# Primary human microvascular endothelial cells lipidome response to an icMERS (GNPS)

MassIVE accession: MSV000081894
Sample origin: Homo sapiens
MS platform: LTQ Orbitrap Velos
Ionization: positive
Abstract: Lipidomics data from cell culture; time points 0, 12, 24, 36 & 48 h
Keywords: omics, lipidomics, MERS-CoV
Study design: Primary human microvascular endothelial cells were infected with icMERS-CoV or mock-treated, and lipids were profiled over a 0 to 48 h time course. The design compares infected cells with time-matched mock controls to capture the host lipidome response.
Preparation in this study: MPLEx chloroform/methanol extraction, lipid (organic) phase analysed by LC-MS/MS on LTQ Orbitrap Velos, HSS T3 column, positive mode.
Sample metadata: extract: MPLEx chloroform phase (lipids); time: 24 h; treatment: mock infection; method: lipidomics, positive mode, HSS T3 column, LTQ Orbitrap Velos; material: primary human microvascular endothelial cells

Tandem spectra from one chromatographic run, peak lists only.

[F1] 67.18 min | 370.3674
85.0987 12
244.3046 4
254.3065 4
258.3255 4
288.2732 3
300.2973 33
314.3011 6
323.3459 4
352.4137 100
353.4243 11

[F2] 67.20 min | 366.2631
105.9888 18
307.3071 23
308.2358 16
309.1597 32
310.3029 16
320.1868 32
331.3401 38
340.1103 18
348.3202 97
349.3568 100

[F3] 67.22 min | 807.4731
184.1250 46
339.9963 31
433.4685 16
594.4214 11
678.4039 10
706.4412 10
751.7590 29
788.8417 31
789.9577 61
790.5918 100

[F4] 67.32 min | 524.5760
268.3247 36
506.6667 100
507.6502 26

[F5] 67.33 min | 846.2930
149.0451 14
184.0736 100
185.0771 9
207.0326 4
221.0847 28
225.0432 22
239.0951 12
281.0513 11
295.1033 6
299.0620 10

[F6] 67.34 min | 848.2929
149.0450 56
184.0735 89
221.0847 100
222.0852 24
223.0812 20
225.0432 67
239.0952 38
281.0511 28
295.1029 21
299.0620 27

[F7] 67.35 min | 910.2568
355.0616 32
356.0808 29
357.0626 50
429.0944 44
430.1222 56
431.0790 100
432.1205 55
433.1275 39
891.9314 34
893.0019 34

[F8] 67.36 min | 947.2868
550.8299 27
599.5610 48
613.6663 48
614.5612 40
649.6225 42
650.5400 35
894.8364 37
929.9243 100
930.8978 77
931.7637 28

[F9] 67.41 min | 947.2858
599.5869 19
613.6052 29
649.5483 25
887.8643 20
888.9054 27
893.9412 23
911.0628 37
912.0283 52
929.0173 100
929.9440 93

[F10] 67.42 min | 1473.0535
602.8251 18
852.9180 29
853.5868 21
854.5869 42
871.5331 64
872.5326 74
897.6655 53
898.6470 100
899.6023 25
900.6639 45

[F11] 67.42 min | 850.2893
149.0450 39
184.0735 100
221.0845 60
222.0850 22
223.0811 33
225.0432 40
226.0434 16
227.0399 25
239.0949 19
281.0506 16

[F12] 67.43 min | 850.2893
221.0946 89
222.0547 47
223.0781 61
295.1578 66
296.0853 54
297.0879 74
369.1432 51
370.1274 58
371.1029 100
832.6934 50
